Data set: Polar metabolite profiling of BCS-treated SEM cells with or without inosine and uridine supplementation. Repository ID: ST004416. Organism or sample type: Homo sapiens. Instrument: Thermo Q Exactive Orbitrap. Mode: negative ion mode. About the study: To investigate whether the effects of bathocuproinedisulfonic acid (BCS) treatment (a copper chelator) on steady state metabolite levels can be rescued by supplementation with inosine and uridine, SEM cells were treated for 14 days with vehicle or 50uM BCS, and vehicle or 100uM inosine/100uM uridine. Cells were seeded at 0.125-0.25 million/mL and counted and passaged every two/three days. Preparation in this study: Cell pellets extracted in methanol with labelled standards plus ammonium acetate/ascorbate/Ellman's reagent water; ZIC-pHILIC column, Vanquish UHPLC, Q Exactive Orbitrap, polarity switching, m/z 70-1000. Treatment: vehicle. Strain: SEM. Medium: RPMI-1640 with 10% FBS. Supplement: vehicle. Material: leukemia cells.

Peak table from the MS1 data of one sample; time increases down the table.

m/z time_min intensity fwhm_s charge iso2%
394.992 1.65 3.4e4 43 - -
164.985 1.65 2.6e4 58 - -
210.973 1.65 2.3e4 6 - -
165.032 1.65 2.0e4 11 - -
94.956 1.65 1.7e4 7 - -
309.153 1.67 2.6e4 97 - -
194.941 1.67 2.3e4 21 - -
253.145 1.67 1.8e4 8 - -
103.015 1.69 2.2e4 81 - -
129.021 1.71 5.0e5 30 - -
380.906 1.71 2.7e4 81 - -
328.184 1.71 2.4e4 43 - -
790.941 1.73 4.2e4 37 - -
707.144 1.75 7.2e4 7 - -
332.676 1.77 5.9e4 8 - -
822.539 1.77 5.6e4 5 - -
722.162 1.77 4.7e4 7 - -
338.972 1.77 4.3e4 6 - -
115.008 1.77 2.8e4 39 - -
200.175 1.77 2.8e4 65 - -
867.521 1.79 1.7e5 6 - -
866.511 1.79 1.6e5 7 - -
881.523 1.79 6.7e4 5 - -
832.517 1.79 5.6e4 6 - -
869.532 1.79 5.5e4 5 - -
596.962 1.79 5.3e4 5 - -
871.542 1.79 4.5e4 5 - -
819.522 1.81 2.8e5 7 - -
473.282 1.81 2.2e5 6 - -
909.554 1.81 2.0e5 6 - -
534.301 1.81 1.7e5 6 - -
745.561 1.81 8.3e4 5 - -
808.516 1.81 7.3e4 5 - -
883.539 1.83 1.1e6 21 1 -
484.305 1.83 5.8e5 7 - -
654.304 1.85 1.2e6 15 1 -
810.532 1.85 5.2e5 18 1 -
835.536 1.85 4.6e5 21 - -
857.522 1.85 3.1e5 7 - -
768.553 1.85 2.0e5 6 - -
